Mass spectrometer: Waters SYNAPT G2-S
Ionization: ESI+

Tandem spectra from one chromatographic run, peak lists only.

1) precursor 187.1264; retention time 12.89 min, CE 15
                M/Z  Relative intensity
=======================================
           131.0400                 100
           149.0883                  77
           158.0923                  55
           160.0919                  48

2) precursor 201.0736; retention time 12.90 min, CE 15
                M/Z  Relative intensity
=======================================
           107.0696                  83
           148.0876                 100
           161.1113                  53
           185.1186                  63
           188.1137                  47

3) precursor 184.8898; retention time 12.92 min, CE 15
                M/Z  Relative intensity
=======================================
           110.9403                  47
           117.0100                  67
           119.0233                  50
           121.9548                  58
           132.9714                  67
           139.1836                  86
           141.0171                  42
           141.0705                  58
           151.0169                  92
           152.0517                 100
           161.0959                  72
           168.1267                  61
           169.0911                  53
           170.1664                  56
           177.0386                  44

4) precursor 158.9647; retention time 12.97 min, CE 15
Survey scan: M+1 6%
                M/Z  Relative intensity
=======================================
           115.0551                 100
           120.0796                  52
           122.0867                  76
           147.1042                  66
           148.0986                  62

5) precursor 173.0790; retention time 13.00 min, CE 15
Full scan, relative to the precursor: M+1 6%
                M/Z  Relative intensity
=======================================
           108.0648                  22
           110.8583                  33
           112.9930                  25
           118.0544                  21
           125.0238                  31
           126.9983                  24
           132.0788                  21
           134.0714                  55
           136.0899                  36
           138.0601                  29
           142.8884                  19
           144.0769                  22
           146.0750                  20
           153.8161                  20
           159.0936                 100
           160.0863                  29
           161.0919                  20
           169.8682                  22

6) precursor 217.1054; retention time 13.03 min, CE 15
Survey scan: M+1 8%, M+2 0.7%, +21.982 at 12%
                M/Z  Relative intensity
=======================================
           148.0870                  57
           148.0917                  31
           156.0554                  69
           160.1113                  26
           163.0840                  36
           175.0834                  34
           175.1009                  34
           194.9461                  27
           217.1074                 100

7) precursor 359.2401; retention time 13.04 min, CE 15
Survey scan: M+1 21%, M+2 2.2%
                M/Z  Relative intensity
=======================================
           107.9691                  10
           188.0354                   8
           275.1037                  10
           341.8861                   6
           353.1552                  10
           359.2417                 100

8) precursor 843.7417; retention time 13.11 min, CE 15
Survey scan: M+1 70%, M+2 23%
                M/Z  Relative intensity
=======================================
           107.9671                   6
           165.0491                   5
           235.0286                   6
           295.9451                   5
           377.8336                   6
           391.8972                   6
           436.8596                   5
           528.7654                   5
           539.4910                   7
           565.5140                  10
           565.5276                   5
           573.4650                   4
           699.4420                   7
           713.4426                   7
           715.9608                   4
           843.7313                  28
           843.7468                 100

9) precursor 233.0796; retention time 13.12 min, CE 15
                M/Z  Relative intensity
=======================================
           124.0880                  68
           133.0910                 100
           144.0785                  52
           150.0790                  52
           177.1960                  52
           190.1707                  52
           191.1643                  52

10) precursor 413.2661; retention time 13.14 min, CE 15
                M/Z  Relative intensity
=======================================
           176.2072                  67
           210.0294                  51
           216.0151                  29
           244.2169                  27
           269.0963                  43
           269.8295                  46
           271.7227                 100
           290.2741                  30
           300.1995                  29
           312.9055                  29
           322.8625                  24
           341.2471                  87
           354.1621                  38
           391.8046                  30
           402.8899                  48
           410.8294                  30
           413.2624                  53
           413.2701                  49

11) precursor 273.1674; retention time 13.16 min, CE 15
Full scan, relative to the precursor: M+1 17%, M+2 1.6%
                M/Z  Relative intensity
=======================================
           106.0642                  27
           117.8460                  27
           120.0795                  93
           123.1381                  27
           124.0884                 100
           145.0886                  27
           189.1102                  45
           190.1017                  62
           190.1364                  65
           235.1298                  53
           255.1372                  38
           256.8442                  27
           258.2174                  35
           265.1221                  35
           273.1679                  20

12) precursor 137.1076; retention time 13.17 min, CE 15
                M/Z  Relative intensity
=======================================
           119.0624                 100

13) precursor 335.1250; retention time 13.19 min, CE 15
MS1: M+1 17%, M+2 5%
                M/Z  Relative intensity
=======================================
           116.8682                  42
           148.0760                  42
           156.0553                  45
           162.9472                  37
           180.1749                  50
           191.8096                  39
           199.0145                  52
           213.1160                  42
           218.2100                  52
           219.1991                  52
           222.1546                  45
           238.8857                  66
           241.1839                  74
           295.9246                  37
           297.1344                  47
           310.3618                  45
           317.8318                  44
           328.0622                 100

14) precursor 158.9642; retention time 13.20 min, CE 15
                M/Z  Relative intensity
=======================================
           109.0644                  95
           117.0573                 100
           144.0743                  76
           146.0732                  71

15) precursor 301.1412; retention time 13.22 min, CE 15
                M/Z  Relative intensity
=======================================
           134.0930                  70
           138.8583                  91
           161.0169                 100
           217.0929                  42
           227.0436                  73
           258.1768                  70

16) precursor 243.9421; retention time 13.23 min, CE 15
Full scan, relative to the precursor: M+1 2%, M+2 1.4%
                M/Z  Relative intensity
=======================================
           104.0479                  20
           107.0594                  10
           117.0595                  19
           123.0798                  17
           124.0864                 100
           178.1111                  14
           184.8888                  10
           210.1787                  11
           228.1284                  15
           231.1076                  10

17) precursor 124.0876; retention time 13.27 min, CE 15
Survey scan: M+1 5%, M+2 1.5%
                M/Z  Relative intensity
=======================================
           105.0249                   7
           108.0752                   8
           110.0570                  12
           110.9681                   8
           115.0462                  17
           117.1164                  10
           124.0864                 100

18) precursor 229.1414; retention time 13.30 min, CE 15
                M/Z  Relative intensity
=======================================
           104.0473                  28
           112.9907                  21
           121.0781                  28
           124.0880                  68
           129.0619                  23
           146.0857                  28
           148.0815                  21
           148.0886                 100
           149.0915                  57
           157.0671                  18
           172.0854                  69
           173.0821                  26
           174.1310                  67
           177.1048                  22
           190.1153                  40
           213.1018                  18
           213.1160                  61
           229.1384                  19

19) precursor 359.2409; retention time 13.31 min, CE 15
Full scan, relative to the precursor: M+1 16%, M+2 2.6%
                M/Z  Relative intensity
=======================================
           134.0996                   2
           178.0910                   3
           184.8845                   3
           189.9948                   3
           203.0293                   6
           225.0098                   7
           227.8348                   5
           237.1125                   5
           238.1169                   2
           286.1185                   3
           302.1414                   3
           317.1944                   4
           327.9640                   2
           359.2391                 100

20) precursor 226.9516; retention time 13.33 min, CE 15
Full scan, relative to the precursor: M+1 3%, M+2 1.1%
                M/Z  Relative intensity
=======================================
           100.8539                  73
           102.1356                  59
           105.0899                  80
           107.0605                  63
           116.0073                  59
           116.9864                  57
           144.1711                  58
           148.0848                  98
           156.0800                  56
           183.0974                  73
           189.1149                  95
           192.1048                 100
           193.1539                  63
           198.0910                  59
           207.7934                  88
           213.9396                  64
           221.7928                  80
           221.8117                  93

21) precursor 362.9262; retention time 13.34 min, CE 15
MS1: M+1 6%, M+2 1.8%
                M/Z  Relative intensity
=======================================
           121.0899                  35
           124.0777                  37
           157.1247                  30
           158.9630                 100
           172.1253                  51
           175.9885                  46
           186.0717                  37
           189.8943                  70
           197.0910                  35
           203.0565                  35
           206.0966                  30
           222.9092                  68
           226.9843                  72
           233.1984                  86
           242.1420                  41
           261.9519                  45
           293.1341                  44
           323.1373                  41

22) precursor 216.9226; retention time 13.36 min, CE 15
                M/Z  Relative intensity
=======================================
           107.0743                  42
           114.1178                  26
           130.0472                  36
           133.0769                  18
           134.0735                 100
           134.0952                  19
           143.0733                  54
           163.0448                  32
           176.0139                  18
           176.0882                  33
           191.0907                  30
           201.1117                  33
           211.1942                  23

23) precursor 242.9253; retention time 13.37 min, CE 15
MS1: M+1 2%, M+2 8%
                M/Z  Relative intensity
=======================================
           115.9507                   6
           119.9647                   4
           124.0874                 100
           137.0757                   7
           146.0841                   6
           148.0896                  48
           152.0651                   6
           157.1521                   8
           161.9812                   5
           162.0929                   7
           175.0973                  12
           185.0240                   5
           189.1011                   7
           189.1131                   4
           190.1003                   5
           201.1155                   4
           213.1198                   9
           230.1397                   5

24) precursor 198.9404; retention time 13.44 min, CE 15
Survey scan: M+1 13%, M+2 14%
                M/Z  Relative intensity
=======================================
           105.0722                  27
           108.1032                  29
           112.0770                  33
           115.9582                  84
           123.9458                  27
           134.9039                 100
           150.9164                  33
           158.9246                  27
           161.9804                  44
           169.0800                  35
           188.0488                  35

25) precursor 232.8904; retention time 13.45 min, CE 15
                M/Z  Relative intensity
=======================================
           107.9737                  37
           112.8756                  42
           118.9230                  44
           132.9043                  98
           132.9244                  40
           133.9050                 100
           136.8940                  38
           150.9331                  53
           151.0040                  31
           152.9043                  43
           152.9138                  38
           152.9326                  73
           166.9169                  81
           166.9723                  41
           174.8894                  73
           191.0233                  52
           206.9122                  62
           213.8733                  42

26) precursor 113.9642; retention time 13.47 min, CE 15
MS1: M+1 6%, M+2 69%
                M/Z  Relative intensity
=======================================
           103.9057                  80
           105.9069                 100
           105.9437                  75
           108.1313                  75
           108.8668                  95
           113.9638                  95

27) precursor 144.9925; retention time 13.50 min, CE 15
                M/Z  Relative intensity
=======================================
           144.1011                 100

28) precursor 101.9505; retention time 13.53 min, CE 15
                M/Z  Relative intensity
=======================================
           102.0472                 100

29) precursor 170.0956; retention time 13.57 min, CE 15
                M/Z  Relative intensity
=======================================
           105.0426                  40
           112.9581                 100
           126.9666                  27
           132.9558                  27
           147.0246                  44
           158.0966                  58
           170.0967                  58

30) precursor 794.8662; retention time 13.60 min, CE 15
                M/Z  Relative intensity
=======================================
           107.0740                  47
           126.9035                  57
           155.0210                  46
           186.0151                  76
           209.0402                  79
           293.2624                  45
           338.0852                  47
           341.8632                  45
           440.0614                  46
           468.1018                  64
           601.7050                  43
           681.8278                  55
           691.2018                 100
           701.0023                  52
           702.8630                  85
           765.7532                  57
           776.6319                  51
           790.7563                  91

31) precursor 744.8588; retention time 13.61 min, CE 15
                M/Z  Relative intensity
=======================================
           480.7068                  40
           494.8150                  31
           500.3645                  49
           508.6560                  37
           533.5693                  36
           545.1937                  35
           581.2290                  32
           583.8204                  58
           628.9388                  45
           637.3127                  31
           646.6265                  32
           653.9434                 100
           658.9925                  62
           672.8560                  55
           687.7371                  44
           690.4506                  75
           705.2202                  79
           731.9344                  45

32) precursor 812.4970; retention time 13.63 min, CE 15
                M/Z  Relative intensity
=======================================
           120.0773                  55
           125.8977                  73
           146.8524                  65
           403.2436                  82
           498.1551                  55
           536.2726                  55
           561.2923                 100
           582.5102                  90
           634.7225                  49
           667.6241                  61
           671.3472                  82
           679.0828                  84
           718.4185                  55
           760.1481                  65
           769.1556                  71
           771.0391                  51
           782.6739                 100
           803.3143                  49

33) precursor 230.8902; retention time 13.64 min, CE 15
                M/Z  Relative intensity
=======================================
           100.9518                  10
           116.9437                  12
           122.1645                  16
           123.8884                  13
           128.0435                  19
           130.9083                  15
           132.9042                 100
           136.8788                  10
           140.8943                  10
           140.9178                  14
           150.9161                  37
           168.9284                  13
           171.9281                  14
           190.9150                  28
           191.9428                  11
           191.9641                  10
           213.8831                  14
           219.9635                  18

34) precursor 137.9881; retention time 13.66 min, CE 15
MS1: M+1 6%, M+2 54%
                M/Z  Relative intensity
=======================================
           102.6737                  86
           113.9439                  50
           119.6009                  64
           122.9905                  71
           129.8511                 100
           131.4591                  82

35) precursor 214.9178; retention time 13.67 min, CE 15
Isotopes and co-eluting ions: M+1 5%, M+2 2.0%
                M/Z  Relative intensity
=======================================
           100.9329                  22
           107.0724                  16
           109.0050                  34
           116.9338                  43
           118.9323                  19
           122.9504                  56
           134.9436                  49
           136.9310                 100
           169.9422                  42
           188.9361                  19
           191.8149                  19

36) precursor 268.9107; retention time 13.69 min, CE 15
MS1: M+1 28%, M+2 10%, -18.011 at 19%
                M/Z  Relative intensity
=======================================
           104.0115                  36
           112.9013                  97
           133.9057                  41
           137.9265                  34
           140.9148                  55
           145.9164                  28
           145.9259                  37
           149.9079                 100
           166.9342                  40
           174.9011                  35
           178.9048                  34
           178.9259                  46
           185.8864                  42
           192.9130                  50
           213.8925                  34
           227.9233                  30
           228.8894                  45
           255.7877                  42

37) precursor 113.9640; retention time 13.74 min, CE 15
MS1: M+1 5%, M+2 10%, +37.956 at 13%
                M/Z  Relative intensity
=======================================
           103.9603                 100
           108.1194                  79

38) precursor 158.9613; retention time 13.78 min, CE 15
                M/Z  Relative intensity
=======================================
           114.1255                  63
           117.9620                  67
           148.1129                 100

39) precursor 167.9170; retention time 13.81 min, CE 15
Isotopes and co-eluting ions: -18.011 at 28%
                M/Z  Relative intensity
=======================================
           102.9476                  52
           115.0546                  59
           126.9601                  58
           152.0607                  52
           153.0707                 100
           157.0899                  70

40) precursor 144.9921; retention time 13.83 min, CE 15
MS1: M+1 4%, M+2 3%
                M/Z  Relative intensity
=======================================
           144.0993                 100
           144.9828                  90

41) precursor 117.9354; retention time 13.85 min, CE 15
                M/Z  Relative intensity
=======================================
           109.2218                 100

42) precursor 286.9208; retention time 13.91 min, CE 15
                M/Z  Relative intensity
=======================================
           113.9058                   8
           129.0713                  11
           129.9033                   7
           148.0865                   8
           166.9331                  14
           173.8683                  10
           189.8708                   9
           189.9092                  13
           192.9159                  11
           198.9041                  12
           209.8730                 100
           210.8709                   7
           212.8683                  10
           227.8847                  23
           229.8757                  29
           231.8503                   8
           245.8937                   8
           250.9018                  11

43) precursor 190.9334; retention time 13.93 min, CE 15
                M/Z  Relative intensity
=======================================
           103.0775                  26
           105.9643                  27
           107.0537                  38
           107.9624                  17
           112.9558                  24
           122.0087                  37
           130.8851                  18
           131.1629                  36
           132.9043                 100
           133.1080                  17
           134.8916                  20
           149.9471                  38
           159.9096                  50
           165.9131                  26
           169.1392                  21
           170.1935                  23
           182.8186                  42
           189.0687                  18

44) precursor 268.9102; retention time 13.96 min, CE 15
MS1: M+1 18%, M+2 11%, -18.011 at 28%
                M/Z  Relative intensity
=======================================
           120.9568                  35
           128.8719                  38
           130.9095                  36
           132.9048                  88
           144.9075                  33
           148.9236                  39
           149.9057                  33
           150.0611                  30
           150.9159                  45
           150.9247                  35
           151.9232                  48
           156.8675                  30
           166.9369                  78
           191.9269                  72
           195.8839                 100
           198.9323                  75
           209.8749                  42
           210.8838                  85

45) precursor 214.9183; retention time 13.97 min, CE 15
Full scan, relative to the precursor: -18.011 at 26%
                M/Z  Relative intensity
=======================================
           112.9418                  42
           116.9328                  27
           118.9207                  42
           131.9606                  48
           136.9273                  42
           136.9331                 100
           137.9839                  28
           138.9629                  33
           150.9137                  31
           156.0443                  25
           194.9086                  61
           210.1927                  86

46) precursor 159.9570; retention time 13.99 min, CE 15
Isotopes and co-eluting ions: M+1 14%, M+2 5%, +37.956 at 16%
                M/Z  Relative intensity
=======================================
           112.9577                  40
           141.1792                  67
           143.8214                  35
           147.1242                 100
           156.9444                  31

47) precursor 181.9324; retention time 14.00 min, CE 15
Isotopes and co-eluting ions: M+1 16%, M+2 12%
                M/Z  Relative intensity
=======================================
           100.9576                  35
           102.9533                  45
           125.1062                 100
           137.9758                  98
           155.0641                  40

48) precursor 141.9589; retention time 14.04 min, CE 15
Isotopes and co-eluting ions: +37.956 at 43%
                M/Z  Relative intensity
=======================================
           121.0189                 100

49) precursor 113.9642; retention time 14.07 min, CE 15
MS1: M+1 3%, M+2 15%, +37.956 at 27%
                M/Z  Relative intensity
=======================================
           107.6615                 100

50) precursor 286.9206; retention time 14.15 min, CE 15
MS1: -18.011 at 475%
                M/Z  Relative intensity
=======================================
           132.9052                  16
           141.0061                  15
           166.9352                   7
           172.1661                  12
           191.9438                   6
           193.9300                   8
           209.8736                 100
           209.9370                   7
           210.9366                   6
           211.8745                  14
           212.8724                  10
           222.8413                   8
           227.8810                  27
           228.8817                  11
           229.8728                  22
           234.8666                   6
           250.9002                  10
           266.7865                   7

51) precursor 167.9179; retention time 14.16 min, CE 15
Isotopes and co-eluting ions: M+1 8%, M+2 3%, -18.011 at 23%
                M/Z  Relative intensity
=======================================
           109.0801                 100
           113.2837                  64
           125.0696                  92
           137.0978                  42

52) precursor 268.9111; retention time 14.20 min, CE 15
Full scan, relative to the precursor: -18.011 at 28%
                M/Z  Relative intensity
=======================================
           110.9969                  32
           113.8985                  34
           131.1611                  47
           132.9028                  47
           140.8698                  33
           148.9228                  41
           149.9220                  37
           150.9142                  66
           166.9302                  48
           174.9099                  40
           182.1073                  36
           192.8733                 100
           208.8760                  31
           210.8840                  80
           210.8954                  31
           210.9230                  36
           212.8661                  47
           249.1915                  37

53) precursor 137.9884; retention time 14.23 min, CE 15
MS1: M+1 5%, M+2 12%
                M/Z  Relative intensity
=======================================
           132.6363                 100

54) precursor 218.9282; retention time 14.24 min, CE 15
                M/Z  Relative intensity
=======================================
           112.9540                  15
           118.9207                 100
           118.9254                  15
           122.9444                  19
           133.9129                  25
           134.9094                  18
           136.9308                  24
           138.9654                  20
           139.9353                  17
           140.9616                  13
           142.0664                  12
           151.9222                  18
           156.9782                  14
           162.9763                  17
           177.0436                  12
           182.9791                  15
           198.8837                  12
           201.0503                  20

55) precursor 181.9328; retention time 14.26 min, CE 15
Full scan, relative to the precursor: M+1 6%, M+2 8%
                M/Z  Relative intensity
=======================================
           100.9321                  55
           102.9957                  66
           123.0142                  33
           139.1227                  24
           146.8100                 100
           163.8775                  55
           172.0772                  64

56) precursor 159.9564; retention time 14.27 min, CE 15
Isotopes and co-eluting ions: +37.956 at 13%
                M/Z  Relative intensity
=======================================
           114.5002                 100

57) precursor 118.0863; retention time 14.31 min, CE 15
                M/Z  Relative intensity
=======================================
           103.7617                  34
           108.7413                  39
           110.5620                  48
           111.6449                 100
           116.1957                  48

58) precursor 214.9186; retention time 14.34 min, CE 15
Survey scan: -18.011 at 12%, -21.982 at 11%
                M/Z  Relative intensity
=======================================
           118.9188                  52
           118.9228                  52
           130.9259                  38
           133.0103                  32
           133.9156                 100
           134.9436                  52
           142.8978                  52
           153.9826                  38
           160.9738                  64
           165.9234                  28
           180.0106                  34
           180.9854                  48
           198.9956                  38
           204.8331                  82

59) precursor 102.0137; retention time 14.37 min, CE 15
                M/Z  Relative intensity
=======================================
           101.3057                 100

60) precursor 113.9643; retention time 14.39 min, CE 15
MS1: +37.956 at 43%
                M/Z  Relative intensity
=======================================
           104.5934                 100
